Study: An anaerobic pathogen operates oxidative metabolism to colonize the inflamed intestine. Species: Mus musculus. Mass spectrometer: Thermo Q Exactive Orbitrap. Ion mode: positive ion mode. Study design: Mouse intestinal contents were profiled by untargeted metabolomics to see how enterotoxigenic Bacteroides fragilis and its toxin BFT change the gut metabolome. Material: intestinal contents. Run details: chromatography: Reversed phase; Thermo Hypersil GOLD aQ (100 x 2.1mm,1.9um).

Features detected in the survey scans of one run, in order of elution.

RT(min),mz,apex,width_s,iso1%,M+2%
6.68,118.0862,1.8e6,5,-,-
6.69,430.2660,1.2e6,3,19,-
6.70,288.1812,8.7e5,4,30,-
6.71,283.1077,3.6e6,3,17,-
6.72,292.1657,1.3e6,4,12,5
6.72,493.2087,7.4e6,3,23,9
6.72,365.1741,6.9e6,3,18,5
6.72,515.1908,6.2e6,3,22,9
6.72,387.1559,3.0e6,3,17,6
6.72,565.1553,8.4e5,2,-,-
6.73,229.0975,2.5e6,3,10,5
6.73,269.0898,2.1e6,4,12,6
6.73,235.1111,2.1e6,3,12,4
6.73,426.2584,9.4e5,2,56,-
6.73,492.2025,8.1e5,2,-,-
6.74,387.2601,7.9e5,3,27,-
6.74,246.1018,3.1e6,3,-,-
6.74,118.0862,1.9e6,3,-,-
6.80,234.1490,1.4e6,3,16,-
6.80,506.7933,8.3e5,3,53,-
6.82,118.0862,1.7e6,5,-,-
6.82,239.1392,1.2e6,3,12,-
6.82,346.1974,1.5e6,3,16,-
6.82,269.1748,1.5e6,3,15,-
6.85,556.8013,2.8e6,3,55,-
6.88,218.1025,1.0e6,3,11,-
6.90,118.0862,1.7e6,4,-,-
6.91,328.2118,1.5e6,4,18,-
6.91,529.2798,1.0e6,2,36,-
6.92,282.1700,3.1e6,3,19,-
6.92,305.1359,2.1e6,3,18,-
6.92,247.1329,1.6e6,3,14,-
6.92,679.8673,1.2e6,3,74,-
6.92,315.1662,4.3e6,3,16,-
6.93,328.2230,1.9e6,3,19,-
6.93,231.1129,8.0e5,3,-,-
6.94,118.0862,1.8e6,3,-,-
6.95,587.1374,1.4e6,3,29,7
6.98,321.1480,1.4e6,3,15,5
6.99,211.1330,8.2e5,1,-,-
7.00,501.7770,8.9e5,3,46,-
7.01,246.1701,1.1e6,3,12,-
7.01,211.1330,1.1e6,1,13,-
7.01,579.3175,4.5e6,2,54,-
7.01,111.1168,1.3e6,3,10,-
7.02,229.6363,8.1e5,3,27,-
7.02,289.1183,7.9e5,3,17,-
7.04,565.1554,5.1e6,3,27,7
7.04,576.2812,8.4e5,3,23,-
7.04,631.3663,1.5e6,2,30,7
7.04,118.0862,1.8e6,5,-,-
7.05,375.1300,1.0e6,3,16,-
7.07,245.1861,2.7e6,1,-,-
7.07,118.0862,1.7e6,2,-,-
7.09,118.0862,1.7e6,2,-,-
7.10,245.1862,4.0e6,2,12,-
7.11,378.1297,9.8e5,3,20,-
7.11,444.2819,1.4e6,3,21,-
7.12,685.3755,1.6e6,3,71,-
7.14,118.0862,1.6e6,2,-,-
7.17,211.1330,6.5e6,2,13,1
7.17,193.1225,4.9e6,3,13,-
7.17,246.1701,3.6e6,3,14,-
7.17,133.1013,9.6e5,3,12,-
7.17,251.1255,9.5e5,3,15,-
7.17,228.1596,8.6e5,3,14,-
7.17,274.2013,8.1e5,3,14,-
7.17,406.2555,1.5e6,3,44,-
7.18,174.0551,1.2e6,1,-,-
7.18,431.7446,9.2e5,3,38,-
7.18,146.0602,6.6e6,1,-,-
7.18,360.2129,1.1e6,3,16,-
7.20,495.7720,3.5e6,3,56,-
7.20,248.1143,1.3e6,3,11,6
7.20,118.0862,1.8e6,5,-,-
7.21,174.0551,3.8e6,3,12,-
7.21,435.2582,3.0e6,3,42,-
7.21,460.2769,1.0e6,3,24,-
7.21,607.3123,1.2e6,3,56,-
7.22,405.1057,1.3e6,3,23,-
7.23,330.2387,2.3e6,3,18,-
7.23,598.5367,8.1e5,2,37,-
7.23,118.0862,1.7e6,2,-,-
7.25,279.1704,2.5e6,3,17,-
7.28,587.1372,1.3e6,5,27,6
7.28,432.2804,1.0e6,3,21,-
7.28,83.0609,9.7e5,39,8,-
7.29,118.0862,1.8e6,6,-,-
7.29,315.1662,8.2e5,3,14,-
7.31,554.3117,9.0e5,2,55,-
7.31,369.8768,9.1e5,3,54,-
7.34,83.0609,8.1e5,3,-,-
7.35,460.2766,3.4e6,3,47,-
7.35,470.2578,2.4e6,2,46,-
7.35,389.2122,9.7e5,3,41,-
7.35,919.5457,9.4e5,3,49,13
7.36,209.1173,2.9e6,1,-,-
7.38,209.1173,4.0e6,8,14,-
7.38,303.1339,8.1e5,3,22,-
7.39,458.2649,2.1e6,4,27,-
